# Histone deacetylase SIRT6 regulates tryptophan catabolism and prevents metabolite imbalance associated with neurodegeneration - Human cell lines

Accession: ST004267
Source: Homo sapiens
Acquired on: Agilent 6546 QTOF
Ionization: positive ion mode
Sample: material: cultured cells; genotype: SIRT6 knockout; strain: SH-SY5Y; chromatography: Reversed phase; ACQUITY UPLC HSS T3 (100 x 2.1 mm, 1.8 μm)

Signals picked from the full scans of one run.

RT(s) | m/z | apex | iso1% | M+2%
492 | 272.132 | 1.1e6 | 16 | -
494 | 204.123 | 8.9e5 | 11 | -
494 | 226.105 | 5.0e5 | 11 | -
498 | 260.186 | 1.5e6 | 15 | -
498 | 304.212 | 4.5e5 | 19 | -
501 | 321.599 | 2.6e6 | 38 | -
501 | 642.189 | 7.6e5 | 33 | 13
501 | 160.043 | 1.8e5 | - | -
503 | 198.128 | 1.2e6 | 15 | -
505 | 272.186 | 1.9e5 | 15 | -
505 | 291.116 | 1.6e5 | 27 | -
510 | 130.159 | 6.8e5 | - | -
511 | 515.169 | 3.1e5 | 28 | 8
515 | 229.141 | 1.6e5 | 12 | -
516 | 309.127 | 2.7e6 | 20 | 5
516 | 355.064 | 2.3e6 | 25 | 5
516 | 331.108 | 4.0e5 | 19 | 5
516 | 377.045 | 2.4e5 | 25 | -
517 | 238.107 | 6.2e5 | 14 | -
517 | 260.089 | 3.1e5 | 16 | -
520 | 353.118 | 1.2e7 | 17 | 4
520 | 375.098 | 7.6e5 | 19 | 5
521 | 335.106 | 4.1e5 | 20 | -
526 | 140.068 | 2.4e5 | 7 | -
528 | 274.201 | 2.2e5 | 18 | -
532 | 486.136 | 3.5e5 | 25 | 11
533 | 218.212 | 2.4e6 | 14 | 2
535 | 174.185 | 6.7e5 | 12 | -
535 | 239.089 | 3.4e5 | 15 | -
540 | 185.115 | 5.8e6 | 10 | 1
540 | 163.133 | 1.6e6 | 9 | -
540 | 180.159 | 2.9e5 | - | -
540 | 160.043 | 2.6e5 | - | -
540 | 357.088 | 2.3e5 | - | -
540 | 107.070 | 1.8e5 | - | -
540 | 201.089 | 1.7e5 | - | -
540 | 335.106 | 1.7e5 | - | -
542 | 234.206 | 2.0e5 | - | -
553 | 229.141 | 3.5e5 | 13 | -
560 | 241.069 | 3.9e6 | 11 | 2
560 | 159.065 | 1.0e6 | 8 | -
560 | 236.113 | 9.1e5 | 11 | -
560 | 257.042 | 5.0e5 | 12 | 8
560 | 186.222 | 3.3e5 | 14 | -
561 | 456.127 | 1.5e7 | 22 | 8
561 | 478.108 | 1.2e6 | 25 | 10
561 | 933.226 | 4.1e5 | 49 | 29
563 | 273.167 | 6.8e5 | 14 | -
566 | 332.243 | 4.4e5 | 20 | -
568 | 207.099 | 3.7e5 | - | -
571 | 288.217 | 3.2e5 | 20 | -
577 | 161.096 | 2.1e5 | - | -
595 | 550.161 | 3.9e5 | 33 | -
596 | 246.243 | 8.0e5 | 16 | -
596 | 528.180 | 5.5e5 | 31 | 8
598 | 202.217 | 2.7e5 | 15 | -
602 | 262.238 | 2.9e5 | - | -
604 | 367.132 | 2.0e5 | - | -
611 | 357.089 | 7.9e6 | 18 | 4
611 | 335.107 | 6.7e6 | 19 | 4
611 | 691.188 | 5.7e6 | 39 | 14
611 | 160.043 | 2.0e6 | 7 | 5
611 | 373.062 | 1.1e6 | 19 | 12
611 | 176.071 | 5.0e5 | - | -
611 | 352.133 | 4.2e5 | 21 | -
611 | 380.164 | 4.1e5 | 25 | -
621 | 266.173 | 7.0e5 | 16 | -
621 | 244.191 | 5.7e5 | 16 | -
622 | 360.274 | 3.6e5 | 25 | -
626 | 144.138 | 1.7e5 | - | -
629 | 316.248 | 2.6e5 | 22 | -
644 | 299.110 | 2.0e5 | 17 | -
647 | 213.146 | 2.6e5 | 12 | -
652 | 274.274 | 6.1e5 | 17 | -
655 | 230.248 | 2.0e5 | 17 | -
657 | 290.269 | 5.6e5 | 19 | -
667 | 345.087 | 2.0e5 | 27 | -
669 | 207.135 | 1.8e5 | 13 | -
672 | 227.125 | 6.5e5 | 12 | -
677 | 64.016 | 7.8e6 | 2 | -
682 | 344.279 | 2.1e5 | 24 | -
684 | 64.026 | 5.2e5 | - | -
685 | 242.284 | 2.3e5 | 18 | -
686 | 230.248 | 2.8e5 | 18 | -
687 | 158.154 | 7.3e5 | 10 | -
689 | 172.170 | 2.3e6 | 12 | -
690 | 272.258 | 3.9e5 | 19 | -
691 | 81.521 | 2.9e5 | - | -
696 | 158.154 | 5.6e5 | 11 | -
701 | 271.188 | 3.0e5 | - | -
704 | 351.214 | 5.7e5 | 20 | -
718 | 309.131 | 5.9e5 | 17 | -
720 | 657.234 | 3.9e5 | - | -
721 | 172.170 | 2.8e5 | 13 | -
724 | 309.204 | 3.8e5 | 19 | -
731 | 774.948 | 2.5e5 | 16 | -
734 | 773.945 | 5.7e5 | 82 | -
735 | 787.960 | 1.6e5 | 86 | -
738 | 366.139 | 4.1e5 | - | -
740 | 258.279 | 3.3e5 | 21 | -
